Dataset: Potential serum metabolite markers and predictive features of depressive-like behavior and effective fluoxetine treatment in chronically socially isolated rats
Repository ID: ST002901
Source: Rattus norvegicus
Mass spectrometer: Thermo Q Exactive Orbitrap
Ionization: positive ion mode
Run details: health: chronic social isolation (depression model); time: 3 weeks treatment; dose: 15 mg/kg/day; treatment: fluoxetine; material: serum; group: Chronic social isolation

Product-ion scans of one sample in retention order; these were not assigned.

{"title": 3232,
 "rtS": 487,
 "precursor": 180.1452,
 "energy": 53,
 "ms2": {"56.943": 15,"60.058": 9,"72.937": 17,"73.061": 5,"74.087": 28,"92.111": 100,"113.964": 11,"131.975": 9,"133.137": 31,"180.146": 64}}

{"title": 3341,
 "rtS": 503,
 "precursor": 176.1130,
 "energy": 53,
 "ms2": {"57.052": 5,"85.075": 7,"98.078": 12,"100.094": 6,"101.070": 18,"111.081": 65,"114.073": 2,"129.105": 100,"176.114": 2}}

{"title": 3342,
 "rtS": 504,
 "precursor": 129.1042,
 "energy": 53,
 "ms2": {"55.037": 3,"57.052": 11,"83.059": 4,"98.078": 22,"100.094": 9,"101.070": 36,"110.074": 3,"111.065": 11,"111.081": 71,"129.105": 100}}

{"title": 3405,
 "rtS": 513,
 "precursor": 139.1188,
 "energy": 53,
 "ms2": {"92.111": 100}}

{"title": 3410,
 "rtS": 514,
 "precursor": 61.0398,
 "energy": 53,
 "ms2": {"61.040": 100,"61.085": 3}}

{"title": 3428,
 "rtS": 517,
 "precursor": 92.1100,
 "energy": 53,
 "ms2": {"52.019": 4,"56.013": 3,"60.057": 3,"61.065": 2,"74.087": 8,"75.920": 2,"85.076": 3,"92.111": 100}}

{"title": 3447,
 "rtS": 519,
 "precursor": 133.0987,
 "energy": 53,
 "ms2": {"86.097": 23,"87.100": 100,"92.110": 3}}

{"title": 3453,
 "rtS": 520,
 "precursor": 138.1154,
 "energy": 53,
 "ms2": {"75.076": 16,"91.107": 80,"91.951": 5,"92.111": 100}}

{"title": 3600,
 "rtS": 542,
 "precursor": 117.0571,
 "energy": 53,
 "ms2": {"54.009": 11,"54.058": 10,"56.935": 10,"89.039": 23,"90.047": 36,"91.055": 35,"91.950": 35,"115.055": 12,"117.058": 100}}

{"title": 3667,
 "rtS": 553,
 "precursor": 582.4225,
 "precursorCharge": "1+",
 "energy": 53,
 "ms2": {"55.976": 71,"63.971": 68,"126.837": 81,"239.778": 88,"429.679": 90,"487.396": 100}}

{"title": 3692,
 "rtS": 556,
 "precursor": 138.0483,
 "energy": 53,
 "ms2": {"57.052": 9,"60.044": 6,"61.002": 19,"63.018": 100,"74.005": 7,"75.013": 27,"89.024": 9,"89.042": 9,"91.040": 86,"138.049": 35}}

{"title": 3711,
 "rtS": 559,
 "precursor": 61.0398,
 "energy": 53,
 "ms2": {"56.933": 1,"61.040": 100}}

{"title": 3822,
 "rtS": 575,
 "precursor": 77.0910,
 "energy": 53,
 "ms2": {"57.052": 3,"59.068": 100,"60.057": 8,"61.065": 39,"77.091": 56}}

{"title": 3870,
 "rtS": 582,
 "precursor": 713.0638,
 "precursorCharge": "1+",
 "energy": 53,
 "ms2": {"57.548": 38,"63.329": 47,"91.953": 100,"103.511": 41,"110.580": 42,"125.139": 51,"151.731": 43,"336.726": 59}}

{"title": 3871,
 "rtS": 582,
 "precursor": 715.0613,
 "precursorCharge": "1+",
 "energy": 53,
 "ms2": {"61.059": 22,"91.950": 100,"151.962": 29,"447.078": 32}}

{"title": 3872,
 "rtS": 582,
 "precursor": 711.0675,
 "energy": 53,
 "ms2": {"53.026": 66,"91.111": 77,"93.921": 72,"374.656": 81,"413.140": 87,"450.154": 94,"539.618": 81,"632.997": 100,"645.448": 83,"704.403": 91}}

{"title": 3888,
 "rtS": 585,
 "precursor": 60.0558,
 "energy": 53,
 "ms2": {"60.056": 100,"60.081": 1}}

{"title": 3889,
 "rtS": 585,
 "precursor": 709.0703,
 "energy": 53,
 "ms2": {"83.977": 25,"91.950": 100,"249.044": 32,"651.403": 29}}

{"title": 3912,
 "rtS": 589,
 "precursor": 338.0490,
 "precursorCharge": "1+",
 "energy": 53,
 "ms2": {"72.020": 24,"86.345": 24,"91.951": 100,"108.101": 24,"128.361": 23,"192.708": 28}}

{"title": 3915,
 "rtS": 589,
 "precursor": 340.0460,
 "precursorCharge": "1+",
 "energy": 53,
 "ms2": {"51.654": 71,"52.176": 86,"53.530": 68,"74.149": 76,"75.464": 75,"94.221": 92,"143.700": 100,"158.162": 84,"163.463": 100,"246.689": 94}}

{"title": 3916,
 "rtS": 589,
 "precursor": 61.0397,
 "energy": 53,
 "ms2": {"56.140": 1,"57.285": 1,"61.040": 100}}

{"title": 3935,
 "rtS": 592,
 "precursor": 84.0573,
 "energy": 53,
 "ms2": {"56.050": 100,"60.387": 27,"61.480": 27,"61.661": 23,"70.261": 29}}

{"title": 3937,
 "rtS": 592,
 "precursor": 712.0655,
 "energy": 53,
 "ms2": {"62.022": 55,"62.903": 52,"68.024": 55,"102.954": 65,"172.184": 70,"298.941": 70,"531.177": 100,"573.447": 69,"604.146": 68,"647.539": 88}}

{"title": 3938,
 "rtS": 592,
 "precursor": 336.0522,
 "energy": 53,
 "ms2": {"51.428": 48,"54.503": 38,"91.949": 100,"91.954": 70,"93.623": 53,"194.030": 52,"242.671": 61,"311.486": 57,"323.528": 60}}

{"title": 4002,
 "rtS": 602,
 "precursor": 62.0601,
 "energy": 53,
 "ms2": {"62.060": 100}}

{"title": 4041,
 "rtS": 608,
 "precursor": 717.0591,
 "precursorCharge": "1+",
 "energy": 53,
 "ms2": {"61.088": 74,"70.094": 80,"126.161": 88,"183.959": 83,"221.054": 100,"236.074": 98,"263.732": 95}}

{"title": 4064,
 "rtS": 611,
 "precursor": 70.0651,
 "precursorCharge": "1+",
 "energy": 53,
 "ms2": {"68.050": 2,"70.065": 100}}

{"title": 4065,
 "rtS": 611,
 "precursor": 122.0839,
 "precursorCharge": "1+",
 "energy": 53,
 "ms2": {"75.076": 100,"122.085": 14}}

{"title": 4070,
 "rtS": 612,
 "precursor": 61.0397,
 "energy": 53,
 "ms2": {"51.849": 2,"56.568": 2,"61.040": 100}}

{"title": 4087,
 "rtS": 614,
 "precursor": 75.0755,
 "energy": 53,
 "ms2": {"73.060": 2,"75.076": 100}}

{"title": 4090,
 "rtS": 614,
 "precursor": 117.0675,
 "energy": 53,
 "ms2": {"58.066": 7,"59.073": 3,"70.065": 29,"71.069": 100}}

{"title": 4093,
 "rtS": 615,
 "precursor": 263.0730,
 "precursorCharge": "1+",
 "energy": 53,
 "ms2": {"50.896": 7,"73.914": 7,"84.081": 8,"263.075": 100}}

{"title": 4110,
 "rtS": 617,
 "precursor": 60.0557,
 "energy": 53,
 "ms2": {"60.056": 100,"60.081": 2}}

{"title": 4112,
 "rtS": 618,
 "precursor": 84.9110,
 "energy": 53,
 "ms2": {"84.912": 100}}

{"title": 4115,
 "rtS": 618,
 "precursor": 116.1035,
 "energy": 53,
 "ms2": {"70.065": 100}}

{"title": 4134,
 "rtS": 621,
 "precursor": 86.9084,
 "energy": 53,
 "ms2": {"72.077": 1,"86.909": 100}}

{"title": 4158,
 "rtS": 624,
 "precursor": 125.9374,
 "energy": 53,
 "ms2": {"84.912": 100}}

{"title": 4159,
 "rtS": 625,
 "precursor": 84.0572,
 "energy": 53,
 "ms2": {"56.050": 100,"66.882": 23}}

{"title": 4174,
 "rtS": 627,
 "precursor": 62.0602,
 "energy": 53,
 "ms2": {"62.060": 100}}

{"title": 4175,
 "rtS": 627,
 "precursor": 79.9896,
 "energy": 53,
 "ms2": {"53.003": 100,"54.011": 81,"67.694": 83,"76.514": 89}}

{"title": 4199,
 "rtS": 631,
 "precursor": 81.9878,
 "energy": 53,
 "ms2": {"51.162": 86,"53.080": 90,"54.598": 100,"59.454": 99,"59.745": 87}}

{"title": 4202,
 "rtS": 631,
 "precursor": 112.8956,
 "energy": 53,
 "ms2": {"50.515": 20,"55.175": 21,"57.381": 25,"61.541": 24,"67.538": 21,"72.081": 28,"83.368": 25,"91.949": 22,"108.689": 24,"112.896": 100}}

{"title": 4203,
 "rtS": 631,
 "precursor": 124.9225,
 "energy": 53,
 "ms2": {"54.226": 45,"56.450": 54,"60.378": 56,"64.325": 55,"84.912": 100,"89.143": 60}}

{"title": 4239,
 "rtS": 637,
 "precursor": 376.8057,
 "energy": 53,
 "ms2": {"73.952": 27,"84.663": 27,"91.951": 100,"95.560": 29,"101.547": 27,"103.473": 34,"105.476": 27,"107.636": 28,"115.619": 27,"353.969": 29}}

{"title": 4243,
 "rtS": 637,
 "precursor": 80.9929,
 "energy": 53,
 "ms2": {"53.998": 17,"54.034": 100}}

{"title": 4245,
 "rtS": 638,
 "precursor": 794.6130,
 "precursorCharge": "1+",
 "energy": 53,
 "ms2": {"122.925": 100,"206.887": 5,"221.789": 4,"348.914": 4,"356.441": 4,"412.789": 4,"458.772": 19,"538.765": 4,"542.732": 35,"555.582": 4}}

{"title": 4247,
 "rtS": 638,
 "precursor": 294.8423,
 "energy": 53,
 "ms2": {"100.010": 41,"124.923": 100,"167.084": 47,"207.235": 48}}

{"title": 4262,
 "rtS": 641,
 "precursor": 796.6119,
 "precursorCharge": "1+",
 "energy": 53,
 "ms2": {"91.949": 12,"122.925": 100,"124.923": 23,"206.887": 6,"409.664": 7,"458.771": 11,"460.767": 12,"542.739": 8,"544.732": 30,"628.695": 8}}

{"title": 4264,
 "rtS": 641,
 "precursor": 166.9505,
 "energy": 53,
 "ms2": {"50.033": 20,"91.949": 100,"101.130": 22,"106.992": 24,"126.019": 39}}

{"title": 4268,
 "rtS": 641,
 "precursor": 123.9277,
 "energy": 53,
 "ms2": {"59.068": 64,"71.075": 36,"77.092": 100,"91.953": 76,"96.045": 68}}

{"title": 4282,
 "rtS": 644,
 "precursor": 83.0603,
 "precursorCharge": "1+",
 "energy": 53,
 "ms2": {"74.097": 100,"83.060": 98}}

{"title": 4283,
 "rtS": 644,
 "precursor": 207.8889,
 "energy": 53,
 "ms2": {"95.779": 82,"113.683": 82,"126.019": 93,"129.430": 100}}

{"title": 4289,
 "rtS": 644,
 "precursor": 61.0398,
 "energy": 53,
 "ms2": {"54.427": 2,"57.466": 2,"61.040": 100}}

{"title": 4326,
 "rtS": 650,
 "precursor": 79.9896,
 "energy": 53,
 "ms2": {"50.418": 82,"53.010": 71,"54.001": 78,"55.458": 68,"61.527": 100}}

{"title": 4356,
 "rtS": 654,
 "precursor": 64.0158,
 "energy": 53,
 "ms2": {"51.954": 51,"58.185": 58,"64.018": 100}}

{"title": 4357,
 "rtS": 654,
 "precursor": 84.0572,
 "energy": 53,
 "ms2": {"56.050": 100,"60.477": 25}}

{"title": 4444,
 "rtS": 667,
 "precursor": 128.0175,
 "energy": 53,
 "ms2": {"55.055": 36,"82.065": 52,"96.920": 19,"102.946": 16,"110.007": 63,"125.842": 19,"128.018": 100}}

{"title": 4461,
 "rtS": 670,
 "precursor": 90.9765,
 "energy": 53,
 "ms2": {"53.510": 17,"54.018": 16,"61.205": 18,"62.982": 100,"65.441": 20,"70.611": 18}}

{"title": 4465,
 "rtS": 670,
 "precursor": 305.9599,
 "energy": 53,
 "ms2": {"169.986": 100,"237.974": 18}}

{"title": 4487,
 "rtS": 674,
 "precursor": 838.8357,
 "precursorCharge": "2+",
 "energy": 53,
 "ms2": {"158.965": 72,"226.952": 49,"362.927": 5,"430.914": 13,"498.903": 7,"566.890": 35,"634.879": 18,"702.866": 100,"770.853": 32,"838.841": 27}}

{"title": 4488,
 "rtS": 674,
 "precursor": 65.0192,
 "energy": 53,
 "ms2": {"53.260": 85,"56.803": 89,"57.533": 100}}

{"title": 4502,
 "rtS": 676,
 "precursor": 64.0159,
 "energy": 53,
 "ms2": {"50.835": 94,"53.036": 100}}

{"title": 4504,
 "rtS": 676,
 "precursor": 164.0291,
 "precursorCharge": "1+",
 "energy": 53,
 "ms2": {"62.982": 100,"120.004": 48,"164.030": 27}}

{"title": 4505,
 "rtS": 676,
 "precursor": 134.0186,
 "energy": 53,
 "ms2": {"58.230": 6,"59.464": 5,"71.133": 6,"91.952": 8,"99.356": 6,"134.019": 100}}

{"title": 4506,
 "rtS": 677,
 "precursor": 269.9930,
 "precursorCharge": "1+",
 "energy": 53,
 "ms2": {"90.977": 2,"134.019": 100}}

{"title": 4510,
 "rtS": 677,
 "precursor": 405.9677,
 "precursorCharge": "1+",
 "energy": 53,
 "ms2": {"91.949": 3,"134.019": 100,"234.084": 2,"269.994": 46}}

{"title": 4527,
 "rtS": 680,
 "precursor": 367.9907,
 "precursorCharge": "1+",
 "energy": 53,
 "ms2": {"62.982": 100,"90.939": 3,"91.950": 8,"120.004": 54,"164.030": 72,"177.995": 3,"300.005": 41,"352.416": 4}}

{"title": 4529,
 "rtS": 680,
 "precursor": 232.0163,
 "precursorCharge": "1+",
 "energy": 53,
 "ms2": {"62.982": 100,"66.805": 5,"77.373": 5,"78.303": 5,"120.004": 36,"164.030": 94}}

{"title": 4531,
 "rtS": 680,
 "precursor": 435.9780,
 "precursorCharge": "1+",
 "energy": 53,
 "ms2": {"62.982": 100,"91.951": 6,"120.004": 55,"122.063": 2,"138.923": 2,"162.169": 2,"164.030": 93,"300.005": 58,"300.037": 5,"360.121": 3}}

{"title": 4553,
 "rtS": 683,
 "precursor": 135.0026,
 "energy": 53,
 "ms2": {"53.057": 93,"56.029": 84,"69.899": 89,"97.561": 87,"114.567": 100}}

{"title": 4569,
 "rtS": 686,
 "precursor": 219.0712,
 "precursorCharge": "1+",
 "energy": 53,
 "ms2": {"60.062": 3,"62.982": 14,"82.945": 4,"84.081": 4,"88.994": 3,"140.163": 4,"174.811": 3,"186.869": 4,"219.072": 100}}

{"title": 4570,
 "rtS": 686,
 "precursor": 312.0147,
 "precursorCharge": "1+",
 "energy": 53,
 "ms2": {"60.071": 2,"62.982": 9,"86.993": 19,"134.019": 75,"135.003": 7,"143.007": 3,"155.999": 3,"158.030": 14,"176.041": 100,"244.029": 12}}

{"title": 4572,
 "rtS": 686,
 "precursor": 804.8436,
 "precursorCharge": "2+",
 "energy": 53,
 "ms2": {"158.965": 81,"226.952": 100,"430.915": 26,"702.868": 20,"770.854": 20,"838.837": 25,"906.828": 19,"974.815": 18,"1042.799": 19,"1110.790": 31}}

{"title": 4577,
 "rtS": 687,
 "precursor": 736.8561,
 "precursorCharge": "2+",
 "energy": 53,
 "ms2": {"158.965": 95,"226.952": 100,"430.916": 31,"566.891": 16,"634.876": 19,"702.866": 20,"770.855": 23,"838.841": 17,"906.828": 21,"974.815": 21}}

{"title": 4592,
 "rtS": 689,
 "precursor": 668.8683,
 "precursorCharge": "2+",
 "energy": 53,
 "ms2": {"158.965": 100,"226.952": 80,"362.927": 16,"430.916": 26,"498.901": 17,"566.886": 17,"634.878": 16,"702.867": 30,"770.856": 20,"838.845": 24}}

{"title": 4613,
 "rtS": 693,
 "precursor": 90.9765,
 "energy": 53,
 "ms2": {"58.822": 53,"62.982": 100,"66.103": 55,"71.286": 58,"74.891": 51}}

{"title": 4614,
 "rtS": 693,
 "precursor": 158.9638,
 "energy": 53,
 "ms2": {"57.533": 4,"62.425": 4,"66.195": 5,"84.722": 5,"90.977": 100,"91.953": 6}}

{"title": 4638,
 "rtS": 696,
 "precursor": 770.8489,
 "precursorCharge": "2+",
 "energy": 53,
 "ms2": {"158.965": 100,"226.952": 46,"362.926": 12,"430.914": 24,"498.902": 44,"566.890": 39,"634.878": 71,"702.865": 38,"770.853": 14,"838.837": 5}}

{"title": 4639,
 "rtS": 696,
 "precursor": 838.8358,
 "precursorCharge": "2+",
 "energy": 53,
 "ms2": {"158.965": 77,"226.952": 52,"362.926": 5,"430.914": 17,"498.903": 7,"566.890": 34,"634.879": 19,"702.866": 100,"770.854": 32,"838.840": 27}}

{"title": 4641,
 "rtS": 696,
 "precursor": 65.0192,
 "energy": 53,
 "ms2": {"51.527": 86,"51.620": 78,"63.325": 100}}

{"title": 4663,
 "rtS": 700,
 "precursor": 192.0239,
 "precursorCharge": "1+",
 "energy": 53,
 "ms2": {"62.982": 100,"98.057": 34,"132.131": 45,"174.015": 49,"175.000": 54,"192.024": 76}}

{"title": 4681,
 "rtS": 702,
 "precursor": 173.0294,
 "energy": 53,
 "ms2": {"68.050": 4,"86.060": 4,"86.097": 19,"90.977": 28,"173.030": 100}}

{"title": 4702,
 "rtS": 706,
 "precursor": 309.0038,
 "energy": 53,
 "ms2": {"90.977": 11,"158.965": 5,"173.030": 100,"226.953": 4}}

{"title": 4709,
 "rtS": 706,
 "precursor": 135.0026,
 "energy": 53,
 "ms2": {"51.745": 62,"60.406": 78,"66.700": 81,"72.314": 100,"103.305": 87,"127.482": 88}}

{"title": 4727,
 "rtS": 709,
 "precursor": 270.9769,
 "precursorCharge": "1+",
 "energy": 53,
 "ms2": {"91.948": 20,"91.953": 20,"135.003": 100,"152.840": 10}}

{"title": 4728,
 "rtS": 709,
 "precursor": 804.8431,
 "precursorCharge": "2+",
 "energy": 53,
 "ms2": {"158.965": 71,"226.952": 100,"430.916": 21,"566.894": 16,"702.867": 24,"838.844": 20,"906.835": 32,"974.820": 22,"1110.797": 23,"1246.770": 27}}

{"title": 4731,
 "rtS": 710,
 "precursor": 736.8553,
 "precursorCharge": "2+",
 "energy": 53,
 "ms2": {"158.964": 100,"226.952": 85,"430.914": 29,"566.892": 14,"634.880": 17,"702.860": 20,"770.848": 23,"838.836": 26,"906.817": 26,"974.814": 15}}

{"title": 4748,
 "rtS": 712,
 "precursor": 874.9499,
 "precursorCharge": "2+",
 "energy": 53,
 "ms2": {"272.086": 4,"305.157": 3,"385.169": 3,"452.227": 3,"594.299": 4,"620.318": 3,"874.955": 100,"1431.570": 3,"1493.246": 3,"1680.433": 3}}

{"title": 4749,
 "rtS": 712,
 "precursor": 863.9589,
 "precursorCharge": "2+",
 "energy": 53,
 "ms2": {"120.080": 7,"130.065": 3,"157.097": 4,"185.092": 4,"268.130": 4,"272.085": 6,"385.170": 6,"693.388": 3,"822.421": 5,"863.964": 100}}

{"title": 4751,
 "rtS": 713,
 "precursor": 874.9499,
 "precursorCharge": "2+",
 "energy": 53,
 "ms2": {"272.086": 15,"319.020": 5,"327.433": 5,"452.226": 7,"508.999": 9,"509.070": 9,"594.299": 11,"624.318": 9,"856.486": 7,"874.954": 100}}

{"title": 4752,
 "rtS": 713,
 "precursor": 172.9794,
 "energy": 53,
 "ms2": {"240.786": 57,"468.742": 73,"603.359": 71,"2536.557": 100}}

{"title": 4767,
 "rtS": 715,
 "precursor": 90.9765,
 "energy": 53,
 "ms2": {"57.799": 32,"62.982": 100,"67.996": 30,"89.096": 39}}

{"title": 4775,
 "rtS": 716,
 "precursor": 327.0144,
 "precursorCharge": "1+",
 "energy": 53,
 "ms2": {"62.982": 5,"173.030": 10,"191.041": 100,"259.029": 3,"281.009": 3}}

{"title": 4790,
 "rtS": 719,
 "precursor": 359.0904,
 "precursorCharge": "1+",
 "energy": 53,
 "ms2": {"62.982": 5,"173.030": 14,"191.041": 100,"359.092": 51}}

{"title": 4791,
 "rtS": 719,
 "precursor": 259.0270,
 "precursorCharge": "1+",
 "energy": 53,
 "ms2": {"62.982": 3,"112.877": 2,"173.030": 9,"191.041": 100}}

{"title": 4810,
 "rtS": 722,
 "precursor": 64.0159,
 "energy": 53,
 "ms2": {"59.533": 100}}

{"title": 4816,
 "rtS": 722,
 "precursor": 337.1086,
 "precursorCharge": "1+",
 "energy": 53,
 "ms2": {"152.826": 10,"173.031": 11,"178.869": 8,"191.041": 100}}

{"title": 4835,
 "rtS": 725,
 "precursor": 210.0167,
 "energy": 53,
 "ms2": {"73.072": 7,"117.988": 43,"141.843": 9,"146.019": 100,"151.048": 27,"152.032": 20,"169.059": 23,"210.018": 30}}

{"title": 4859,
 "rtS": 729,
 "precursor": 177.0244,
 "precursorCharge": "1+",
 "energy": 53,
 "ms2": {"62.982": 21,"135.906": 13,"159.015": 23,"159.999": 43,"166.193": 12,"177.025": 100}}

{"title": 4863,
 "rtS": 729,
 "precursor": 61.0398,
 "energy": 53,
 "ms2": {"53.907": 2,"54.522": 2,"61.040": 100}}

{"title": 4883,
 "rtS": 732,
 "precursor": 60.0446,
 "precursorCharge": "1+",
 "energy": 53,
 "ms2": {"60.045": 100,"60.056": 50,"60.081": 7}}

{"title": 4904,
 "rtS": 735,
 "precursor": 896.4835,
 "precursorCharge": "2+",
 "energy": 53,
 "ms2": {"130.066": 37,"132.080": 19,"142.065": 9,"159.092": 19,"171.114": 11,"173.128": 8,"181.097": 22,"199.108": 8,"287.151": 28,"896.489": 100}}

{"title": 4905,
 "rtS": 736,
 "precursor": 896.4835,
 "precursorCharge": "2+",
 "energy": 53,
 "ms2": {"130.066": 12,"132.081": 6,"159.092": 8,"173.128": 5,"181.097": 8,"199.108": 4,"225.172": 3,"287.151": 10,"791.396": 3,"896.489": 100}}

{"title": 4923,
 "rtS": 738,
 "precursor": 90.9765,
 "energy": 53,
 "ms2": {"65.746": 86,"65.775": 89,"73.297": 100}}

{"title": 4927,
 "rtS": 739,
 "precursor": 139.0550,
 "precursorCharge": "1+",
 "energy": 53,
 "ms2": {"63.023": 13,"67.085": 13,"77.028": 100,"92.047": 85,"92.111": 37,"101.960": 14}}

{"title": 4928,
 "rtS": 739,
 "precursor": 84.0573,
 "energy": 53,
 "ms2": {"56.050": 100,"74.046": 13,"80.008": 13}}

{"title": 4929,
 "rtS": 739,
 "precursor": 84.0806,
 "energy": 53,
 "ms2": {"56.050": 96,"84.081": 100}}

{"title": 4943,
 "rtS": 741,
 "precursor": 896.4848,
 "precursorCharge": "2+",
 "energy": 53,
 "ms2": {"130.065": 69,"132.081": 49,"159.092": 41,"171.112": 39,"181.097": 36,"287.151": 46,"440.128": 33,"529.949": 39,"608.897": 35,"897.991": 100}}

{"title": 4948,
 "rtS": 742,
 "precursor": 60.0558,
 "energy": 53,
 "ms2": {"60.045": 13,"60.056": 100,"60.081": 13}}

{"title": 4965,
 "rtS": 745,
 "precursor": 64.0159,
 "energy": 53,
 "ms2": {"50.145": 43,"52.075": 45,"53.443": 45,"53.799": 52,"55.442": 45,"56.828": 45,"58.290": 43,"58.438": 42,"62.401": 51,"64.019": 100}}

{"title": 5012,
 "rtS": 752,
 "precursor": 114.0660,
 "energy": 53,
 "ms2": {"68.050": 11,"114.067": 100}}

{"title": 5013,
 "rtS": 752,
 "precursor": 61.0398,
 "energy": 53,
 "ms2": {"59.831": 1,"61.040": 100}}

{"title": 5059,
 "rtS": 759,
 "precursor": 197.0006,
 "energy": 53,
 "ms2": {"69.924": 33,"72.937": 100,"128.094": 45,"170.176": 45}}

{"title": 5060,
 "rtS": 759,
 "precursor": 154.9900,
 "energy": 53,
 "ms2": {"91.093": 99,"113.964": 89,"114.066": 96,"131.949": 100}}

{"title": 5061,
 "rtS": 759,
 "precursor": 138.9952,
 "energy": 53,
 "ms2": {"52.175": 37,"61.604": 40,"63.446": 46,"90.407": 39,"92.111": 100,"92.630": 38,"111.454": 46,"115.611": 42,"117.358": 40,"123.560": 41}}

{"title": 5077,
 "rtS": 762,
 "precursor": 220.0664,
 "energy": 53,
 "ms2": {"55.935": 24,"55.990": 21,"87.977": 31,"125.016": 52,"128.063": 71,"149.016": 34,"163.032": 29,"177.062": 60,"192.165": 26,"220.067": 100}}

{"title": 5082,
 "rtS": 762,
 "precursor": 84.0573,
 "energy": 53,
 "ms2": {"56.050": 100,"62.000": 15,"80.934": 17}}

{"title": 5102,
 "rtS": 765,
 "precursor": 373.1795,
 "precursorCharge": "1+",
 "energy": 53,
 "ms2": {"198.086": 100,"269.959": 42,"304.380": 42,"333.772": 48}}
